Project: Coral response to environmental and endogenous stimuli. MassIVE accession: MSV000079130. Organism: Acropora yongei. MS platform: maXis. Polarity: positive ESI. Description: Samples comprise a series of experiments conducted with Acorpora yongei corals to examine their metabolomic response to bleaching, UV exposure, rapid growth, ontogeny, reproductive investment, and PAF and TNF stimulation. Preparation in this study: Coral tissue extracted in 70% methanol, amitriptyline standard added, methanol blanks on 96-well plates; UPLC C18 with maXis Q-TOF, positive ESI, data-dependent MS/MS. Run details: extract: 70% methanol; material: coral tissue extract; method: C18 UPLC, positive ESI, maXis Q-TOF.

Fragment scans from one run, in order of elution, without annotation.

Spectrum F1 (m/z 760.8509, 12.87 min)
200.9484, int 31
216.9275, int 21
223.1318, int 14
226.9472, int 100
227.1752, int 13
228.9523, int 17
280.8898, int 13
284.9100, int 14
294.9395, int 27
336.9221, int 19
352.8902, int 29
353.0941, int 14
355.0789, int 12
362.9160, int 31
363.9226, int 11
365.8929, int 12
393.2860, int 13
395.1155, int 12
401.2310, int 13
420.7979, int 12
420.8801, int 32
421.8918, int 13
422.8806, int 15
430.9016, int 20
472.8940, int 12
559.8973, int 11
608.8915, int 14
758.6509, int 11

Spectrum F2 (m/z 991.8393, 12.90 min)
90.9788, int 26
158.9628, int 19
200.9455, int 19
225.9380, int 17
226.9470, int 100
232.1272, int 18
242.9305, int 21
244.9091, int 18
270.9760, int 21
285.0981, int 20
294.9344, int 24
336.9260, int 16
375.9347, int 20
378.9123, int 20
404.9109, int 16
421.9050, int 17
430.9071, int 55
447.9091, int 27
498.9024, int 46
582.8867, int 19
583.8651, int 20
598.8514, int 17
608.8523, int 17
651.8925, int 16
652.8813, int 25
709.8326, int 21
864.7538, int 22
880.8990, int 20

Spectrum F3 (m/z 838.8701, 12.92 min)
124.0419, int 7
158.9612, int 19
173.0760, int 7
216.9272, int 7
226.9512, int 78
227.9490, int 17
230.1127, int 7
242.9234, int 9
243.9357, int 8
244.9158, int 11
294.9404, int 21
310.9072, int 10
362.9244, int 72
363.0289, int 7
363.9280, int 11
421.9058, int 8
430.9123, int 100
432.9205, int 9
441.0613, int 7
441.8558, int 9
488.8814, int 18
489.8676, int 8
498.8988, int 36
563.2186, int 8
585.0723, int 7
634.8658, int 8
702.8416, int 12
769.6718, int 8

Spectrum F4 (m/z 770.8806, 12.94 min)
158.9635, int 25
160.9691, int 7
161.0120, int 9
192.9241, int 9
200.9547, int 7
212.8781, int 6
226.9508, int 100
229.0997, int 7
265.9650, int 7
291.1594, int 6
294.9381, int 21
295.9364, int 7
296.9575, int 7
312.0421, int 8
352.8934, int 6
362.9226, int 46
363.9345, int 10
364.9392, int 11
366.1758, int 7
393.0782, int 7
429.1605, int 8
430.9127, int 32
432.9104, int 7
439.8590, int 6
498.9023, int 9
498.9707, int 7
499.2419, int 9
566.8951, int 10

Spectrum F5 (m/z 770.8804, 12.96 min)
158.9625, int 12
216.9190, int 4
226.9513, int 100
227.9547, int 6
294.9384, int 25
307.0913, int 4
357.1499, int 5
362.9265, int 55
362.9674, int 5
363.9256, int 5
365.9897, int 5
393.2997, int 4
398.2447, int 5
414.2638, int 5
420.8979, int 4
430.9138, int 35
431.9236, int 4
441.2966, int 5
498.9024, int 10
566.8863, int 4
598.8395, int 5
636.9014, int 5
658.7987, int 5
707.4782, int 4
767.6875, int 4

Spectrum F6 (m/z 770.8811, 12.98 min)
123.0425, int 7
158.9664, int 26
159.9686, int 9
200.9424, int 7
206.8875, int 7
226.9499, int 100
227.9571, int 10
228.9571, int 7
294.9367, int 28
299.7564, int 7
312.9576, int 7
362.9231, int 61
370.9986, int 8
375.1732, int 7
422.8768, int 7
429.2852, int 9
430.9103, int 45
431.8993, int 7
432.9196, int 7
447.9147, int 11
493.1079, int 7
570.9219, int 7
571.8733, int 9
634.8997, int 7
693.8511, int 7
706.9181, int 7
766.7127, int 7
769.3601, int 7

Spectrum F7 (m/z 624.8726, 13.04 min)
149.0172, int 12
158.9628, int 30
159.9690, int 15
190.9371, int 15
200.9523, int 64
216.9226, int 73
217.9351, int 10
218.9268, int 23
226.9498, int 100
228.9592, int 11
269.0487, int 10
270.9794, int 12
274.8907, int 15
284.9022, int 13
294.9353, int 23
299.2094, int 12
321.1617, int 12
352.8911, int 10
352.9698, int 14
362.9273, int 13
363.2131, int 12
365.1082, int 12
404.9341, int 15
420.8864, int 19
542.8732, int 11
587.8759, int 18
622.6548, int 13
623.3477, int 14

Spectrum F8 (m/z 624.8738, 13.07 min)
90.9758, int 18
135.0005, int 15
137.0570, int 16
158.9630, int 34
200.9530, int 35
208.9514, int 12
216.9200, int 78
218.9176, int 32
226.9513, int 100
242.9313, int 15
268.9347, int 16
290.2516, int 13
294.9386, int 20
298.9137, int 22
334.8687, int 18
336.9267, int 13
340.3528, int 14
352.9044, int 30
353.8991, int 15
366.9070, int 18
383.1689, int 18
404.9144, int 15
408.9411, int 15
412.8582, int 13
417.9284, int 16
434.8919, int 14
515.8964, int 13
571.8607, int 18

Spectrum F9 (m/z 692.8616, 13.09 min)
128.9536, int 10
158.9644, int 18
200.9547, int 20
200.9848, int 11
216.9225, int 54
218.9179, int 11
226.9510, int 100
228.9685, int 9
268.9315, int 9
270.9817, int 11
286.9148, int 13
294.9413, int 15
319.2319, int 9
336.9345, int 23
352.9021, int 30
353.1123, int 9
353.9206, int 9
354.8903, int 22
366.8972, int 9
404.8986, int 9
410.9035, int 9
420.8824, int 15
430.9085, int 10
472.8803, int 9
472.9152, int 22
502.8787, int 14
530.8618, int 11
595.5302, int 9

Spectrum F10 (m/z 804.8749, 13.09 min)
158.9612, int 10
174.9359, int 9
226.9516, int 100
242.9252, int 10
294.9448, int 17
336.9212, int 12
352.9067, int 14
362.9236, int 36
378.8919, int 9
394.8761, int 9
422.8905, int 9
430.9088, int 28
450.0247, int 12
464.9009, int 14
498.8714, int 12
498.9129, int 18
515.8966, int 9
530.8636, int 24
541.3123, int 11
566.8998, int 26
626.8539, int 10
634.8768, int 10
635.8801, int 9
666.8275, int 17
703.8600, int 11
709.8124, int 11
771.8432, int 12
802.6315, int 10

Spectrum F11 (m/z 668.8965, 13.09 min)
90.9720, int 12
158.9648, int 43
200.9493, int 11
226.9521, int 100
227.9543, int 10
249.1591, int 10
294.9411, int 25
295.9415, int 11
314.1532, int 11
328.8899, int 11
336.9276, int 18
362.9264, int 31
365.9153, int 9
379.1205, int 9
394.8858, int 18
405.9244, int 9
430.9077, int 58
431.9236, int 11
464.8712, int 12
465.9142, int 10
498.9028, int 19
499.9091, int 11
504.8679, int 12
531.0269, int 9
566.8321, int 12
566.8877, int 21
573.8563, int 9
634.8625, int 13

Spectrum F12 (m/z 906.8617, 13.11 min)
158.9656, int 14
226.9525, int 57
227.9596, int 4
242.9237, int 4
294.9389, int 13
352.8770, int 5
362.9248, int 40
363.9304, int 6
430.9132, int 100
431.9170, int 5
432.9238, int 8
432.9645, int 4
457.4732, int 4
498.8991, int 41
498.9961, int 4
499.9066, int 10
566.8903, int 35
567.8885, int 5
634.8826, int 13
702.8679, int 9
770.8578, int 8
838.8516, int 5

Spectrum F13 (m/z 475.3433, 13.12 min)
98.9154, int 23
106.9523, int 14
132.9825, int 18
134.9983, int 45
158.9614, int 16
200.9547, int 100
201.9713, int 17
203.0702, int 22
204.9292, int 18
216.9259, int 17
242.9423, int 24
271.0900, int 14
298.9036, int 19
321.8616, int 18
332.0664, int 25
345.9946, int 29
351.2488, int 7
373.2766, int 12
380.9441, int 15
403.3625, int 13
419.3050, int 9
420.3448, int 18
458.3079, int 15
472.2635, int 23
472.7913, int 10
473.1202, int 25
473.2631, int 11
473.3194, int 17

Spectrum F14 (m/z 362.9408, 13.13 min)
90.9762, int 20
123.0827, int 9
149.1220, int 8
158.9634, int 100
159.9688, int 8
201.0871, int 5
226.9492, int 41
227.0335, int 6
230.0582, int 24
231.0672, int 17
232.0644, int 8
240.0585, int 7
242.0567, int 15
243.0495, int 10
245.1015, int 5
253.0604, int 7
303.9934, int 5
346.2058, int 4
346.2429, int 5
361.1813, int 8

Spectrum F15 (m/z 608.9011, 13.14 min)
158.9645, int 9
174.9650, int 4
200.9525, int 100
201.9612, int 5
202.9654, int 4
226.9535, int 21
270.9902, int 4
310.9282, int 5
336.9275, int 17

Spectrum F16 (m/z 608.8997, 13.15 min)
158.9675, int 6
200.9519, int 100
226.9494, int 18
230.9362, int 4
306.8904, int 6
336.9275, int 15
378.9088, int 7
442.8970, int 4

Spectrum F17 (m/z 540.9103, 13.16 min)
129.0485, int 5
134.9999, int 5
158.9633, int 12
174.9516, int 14
200.9518, int 100
201.9607, int 5
226.9489, int 18
251.0222, int 5
268.9641, int 5
269.9311, int 4
310.9275, int 15
378.9208, int 4
428.8661, int 5
455.2367, int 5
458.0946, int 4
460.2738, int 4
472.2546, int 6
475.3205, int 4
480.2546, int 4
495.9641, int 6
504.2644, int 4
538.7963, int 4

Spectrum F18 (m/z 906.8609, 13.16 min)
90.9758, int 17
106.9481, int 16
158.9625, int 44
226.9529, int 65
227.9428, int 16
242.9220, int 19
294.9343, int 28
362.9264, int 89
416.8632, int 15
419.9041, int 14
422.9395, int 18
430.9161, int 100
431.9007, int 16
432.8318, int 16
432.8962, int 13
498.9014, int 72
505.2436, int 14
564.8011, int 14
566.8904, int 37
567.9044, int 19
568.5485, int 17
634.8065, int 13
634.8693, int 57
699.8318, int 16
702.8868, int 14
706.7933, int 23
770.8362, int 15
831.8335, int 14

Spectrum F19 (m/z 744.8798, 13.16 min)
158.9631, int 28
200.9451, int 36
226.9505, int 70
242.9189, int 30
312.9163, int 20
336.9253, int 66
338.9307, int 20
362.9235, int 21
404.9163, int 60
405.9003, int 16
406.9474, int 18
430.9035, int 21
442.8845, int 26
472.8956, int 100
473.9018, int 27
474.1378, int 17
474.9078, int 17
498.9024, int 21
526.8322, int 17
540.7336, int 19
540.8870, int 96
541.8879, int 34
608.8670, int 33
608.8812, int 21
634.8365, int 19
634.9018, int 16
650.8621, int 18
718.8975, int 27

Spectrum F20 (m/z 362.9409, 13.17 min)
90.9782, int 12
134.9424, int 4
158.9628, int 100
159.9638, int 13
181.0447, int 8
218.1171, int 6
226.9520, int 18
227.1827, int 9
227.9573, int 7
240.0485, int 6
241.2742, int 10
242.0538, int 5
249.1711, int 8
278.1368, int 11
300.2876, int 7
307.2874, int 6
318.2292, int 6
347.2201, int 8
360.3699, int 10
361.1108, int 6
361.1750, int 5
361.2242, int 5

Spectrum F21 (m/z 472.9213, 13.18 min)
140.0624, int 11
158.9657, int 31
172.1016, int 21
174.9431, int 16
176.0665, int 21
179.1751, int 7
186.9512, int 26
200.9521, int 100
202.9875, int 21
209.0834, int 14
226.9458, int 17
229.0373, int 19
243.0704, int 13
310.1967, int 13
310.9262, int 10
318.7869, int 14
334.8863, int 20
337.2138, int 19
345.1613, int 14
352.8536, int 14
369.2646, int 9
396.8568, int 15
468.8819, int 7
470.2361, int 22
470.2663, int 15
471.1687, int 11

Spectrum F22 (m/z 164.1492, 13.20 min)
94.0788, int 14
106.0607, int 26
107.0715, int 17
109.1075, int 11
118.0544, int 15
120.0827, int 39
120.0980, int 21
121.0872, int 31
121.1099, int 11
130.0654, int 15
134.0964, int 100
135.1047, int 89
136.1065, int 35
140.1662, int 7
146.0993, int 15
148.1122, int 26
149.1167, int 46
150.1247, int 22
151.9763, int 12

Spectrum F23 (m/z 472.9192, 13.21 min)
135.0050, int 46
158.9659, int 25
174.9541, int 38
194.9454, int 32
197.0797, int 59
200.9546, int 100
200.9936, int 17
202.0587, int 13
205.9444, int 29
226.9454, int 29
256.9306, int 25
267.1197, int 35
272.9177, int 24
304.9095, int 24
334.8793, int 32
336.0822, int 26
338.1687, int 32
340.8382, int 41
345.1986, int 39
370.8729, int 40
408.2769, int 31
441.4235, int 25
452.8191, int 28
471.3324, int 26

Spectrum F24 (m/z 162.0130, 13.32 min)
98.9568, int 14
101.9497, int 14
106.0675, int 18
107.0695, int 17
115.9619, int 17
117.9485, int 17
118.0480, int 15
118.0653, int 44
118.9253, int 14
118.9405, int 16
119.0773, int 20
120.0784, int 16
122.9501, int 13
123.0318, int 18
123.9673, int 17
131.0566, int 14
132.9227, int 18
134.0947, int 82
135.1034, int 100
136.9335, int 13
137.0220, int 16
139.0328, int 14
145.0788, int 17
146.0837, int 30
147.0849, int 17
148.1085, int 17
149.1209, int 46
160.1025, int 17
